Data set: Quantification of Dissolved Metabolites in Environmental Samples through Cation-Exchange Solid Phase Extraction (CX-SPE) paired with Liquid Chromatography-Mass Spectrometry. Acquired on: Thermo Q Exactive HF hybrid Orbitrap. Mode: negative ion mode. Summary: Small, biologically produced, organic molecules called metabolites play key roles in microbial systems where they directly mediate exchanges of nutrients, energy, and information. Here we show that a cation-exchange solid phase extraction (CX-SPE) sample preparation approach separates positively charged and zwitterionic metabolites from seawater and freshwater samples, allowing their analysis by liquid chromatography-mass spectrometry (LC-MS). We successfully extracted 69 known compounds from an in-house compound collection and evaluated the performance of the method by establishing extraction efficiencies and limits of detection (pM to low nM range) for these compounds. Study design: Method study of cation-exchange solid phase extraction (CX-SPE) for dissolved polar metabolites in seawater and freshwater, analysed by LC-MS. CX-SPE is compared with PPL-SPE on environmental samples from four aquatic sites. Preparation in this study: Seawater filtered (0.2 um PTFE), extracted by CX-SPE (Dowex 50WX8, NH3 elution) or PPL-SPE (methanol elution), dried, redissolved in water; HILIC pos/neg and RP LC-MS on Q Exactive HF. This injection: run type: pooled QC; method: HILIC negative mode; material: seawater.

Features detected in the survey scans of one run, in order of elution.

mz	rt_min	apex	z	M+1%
212.019	16.95	3.9e4	-	-
258.922	16.96	6.5e4	-	-
183.988	17.00	1.1e5	-	-
100.039	17.06	1.3e5	-	-
133.040	17.08	1.4e5	-	-
320.896	17.08	7.6e4	-	-
200.058	17.08	7.5e4	-	-
212.017	17.08	5.0e4	-	-
182.047	17.08	4.7e4	-	-
219.089	17.08	4.7e4	-	-
173.047	17.10	1.7e5	-	-
69.008	17.10	1.4e5	-	-
120.019	17.10	1.2e5	-	-
150.030	17.10	1.1e5	-	-
196.063	17.10	9.2e4	-	-
61.027	17.10	7.4e4	-	-
230.105	17.10	7.0e4	-	-
126.030	17.10	6.7e4	-	-
226.074	17.10	6.2e4	-	-
241.085	17.10	5.8e4	-	-
61.036	17.10	5.6e4	-	-
246.100	17.10	5.2e4	-	-
92.033	17.10	5.2e4	-	-
211.074	17.10	5.1e4	-	-
178.073	17.10	4.3e4	-	-
123.030	17.10	4.3e4	-	-
257.116	17.10	4.1e4	-	-
137.054	17.10	3.9e4	-	-
227.105	17.10	3.9e4	-	-
111.055	17.11	1.9e5	-	-
98.035	17.11	1.2e5	-	-
135.031	17.11	8.0e4	-	-
104.024	17.11	7.2e4	-	-
132.020	17.11	6.9e4	-	-
151.051	17.11	6.8e4	-	-
117.020	17.11	6.7e4	-	-
143.036	17.11	5.9e4	-	-
96.044	17.11	4.0e4	-	-
123.019	17.13	9.9e4	-	-
61.003	17.13	6.8e4	-	-
135.019	17.13	5.4e4	-	-
139.062	17.13	4.1e4	-	-
61.010	17.13	4.0e4	-	-
199.062	17.15	5.5e4	-	-
61.010	17.16	3.9e4	-	-
198.954	17.18	1.0e5	-	-
157.012	17.21	5.5e4	-	-
136.942	17.33	1.0e5	-	-
212.020	17.33	4.0e4	-	-
223.074	17.33	3.8e4	-	-
219.005	17.39	5.5e4	-	-
339.905	17.41	4.1e4	-	-
61.002	17.43	1.1e5	-	-
209.009	17.48	1.2e5	-	-
298.914	17.48	6.0e4	-	-
61.027	17.49	3.8e4	-	-
145.983	17.51	4.9e4	-	-
129.045	17.51	3.8e4	-	-
197.083	17.56	4.7e4	-	-
61.017	17.58	1.0e5	-	-
155.946	17.59	4.1e4	-	-
212.020	17.64	5.2e4	-	-
61.027	17.66	5.6e4	-	-
214.081	17.71	1.8e5	1	8
141.000	17.71	1.0e5	-	-
125.899	17.73	7.1e4	-	-
212.134	17.73	5.3e4	-	-
61.005	17.76	5.4e4	-	-
61.027	17.84	4.5e4	-	-
90.970	17.86	2.5e5	-	-
212.019	17.86	5.8e4	-	-
214.082	17.88	1.7e5	-	-
96.056	17.88	1.5e5	-	-
94.004	17.88	1.1e5	-	-
135.030	17.88	1.0e5	-	-
76.003	17.88	9.9e4	-	-
154.959	17.88	9.7e4	-	-
76.987	17.88	9.3e4	-	-
162.078	17.88	7.8e4	-	-
176.046	17.88	7.1e4	-	-
189.041	17.88	4.6e4	-	-
246.100	17.88	4.2e4	-	-
126.019	17.88	4.0e4	-	-
269.116	17.88	3.9e4	-	-
117.020	17.89	7.7e4	-	-
79.029	17.89	7.7e4	-	-
158.035	17.89	7.4e4	-	-
137.046	17.89	5.9e4	-	-
257.116	17.89	4.1e4	-	-
155.036	17.91	6.6e4	-	-
139.006	17.91	6.5e4	-	-
186.067	17.91	4.6e4	-	-
170.072	17.91	4.1e4	-	-
96.976	17.92	3.2e5	-	-
138.987	17.92	4.4e4	-	-
61.027	17.94	4.1e4	-	-
112.998	17.99	5.7e4	-	-
181.073	18.01	3.9e4	-	-
61.017	18.06	1.0e5	-	-
212.016	18.09	4.0e4	-	-
